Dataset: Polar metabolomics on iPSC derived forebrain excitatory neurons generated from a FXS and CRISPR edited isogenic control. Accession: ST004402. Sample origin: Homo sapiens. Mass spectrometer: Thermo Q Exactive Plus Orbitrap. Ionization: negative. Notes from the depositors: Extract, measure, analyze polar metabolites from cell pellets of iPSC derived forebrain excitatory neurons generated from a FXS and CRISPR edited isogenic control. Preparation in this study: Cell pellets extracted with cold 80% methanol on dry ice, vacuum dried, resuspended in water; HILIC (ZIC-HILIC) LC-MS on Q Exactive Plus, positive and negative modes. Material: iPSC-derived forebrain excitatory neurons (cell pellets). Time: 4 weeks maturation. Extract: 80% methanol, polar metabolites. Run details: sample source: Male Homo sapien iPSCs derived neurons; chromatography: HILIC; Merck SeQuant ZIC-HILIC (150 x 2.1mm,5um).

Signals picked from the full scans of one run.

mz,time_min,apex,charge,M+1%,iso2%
134.046,0.23,4.4e5,-,-,-
134.046,0.30,4.7e5,-,-,-
108.055,0.30,4.2e5,-,-,-
106.040,0.33,1.8e7,-,-,-
85.028,0.37,3.0e5,-,-,-
131.035,0.45,2.1e6,-,-,-
107.043,0.45,9.8e5,-,-,-
107.024,0.45,7.8e5,1,6,-
166.053,0.50,1.3e6,-,-,-
117.020,0.74,2.7e5,-,-,-
76.003,1.05,3.1e5,-,-,-
117.020,1.05,2.6e5,-,-,-
116.927,1.10,4.6e5,-,-,-
166.053,1.18,1.3e6,-,-,-
134.046,1.27,3.6e5,-,-,-
166.053,1.44,1.3e6,-,-,-
107.035,1.47,6.2e6,-,-,-
134.046,1.59,3.5e5,-,-,-
117.020,1.59,2.6e5,-,-,-
117.020,1.66,2.6e5,-,-,-
106.040,1.71,8.1e6,-,-,-
747.520,1.81,2.7e5,-,-,-
836.546,1.83,6.8e5,1,54,-
885.551,1.85,2.3e6,1,54,28
838.562,1.85,1.6e6,1,50,-
810.531,1.85,1.6e6,1,47,-
788.546,1.85,7.5e5,1,46,14
812.545,1.85,7.3e5,1,46,23
883.536,1.85,4.9e5,1,65,-
760.515,1.85,4.4e5,1,38,-
418.777,1.85,3.6e5,2,57,-
786.531,1.85,3.4e5,1,52,-
404.761,1.85,2.8e5,2,47,-
421.227,1.86,8.5e5,1,22,4
485.283,1.88,2.5e6,1,31,6
339.200,1.88,1.5e6,1,21,5
473.283,1.88,7.6e5,1,33,6
279.164,1.88,5.6e5,1,11,-
764.524,1.88,3.2e5,1,59,-
748.529,1.88,2.9e5,1,54,-
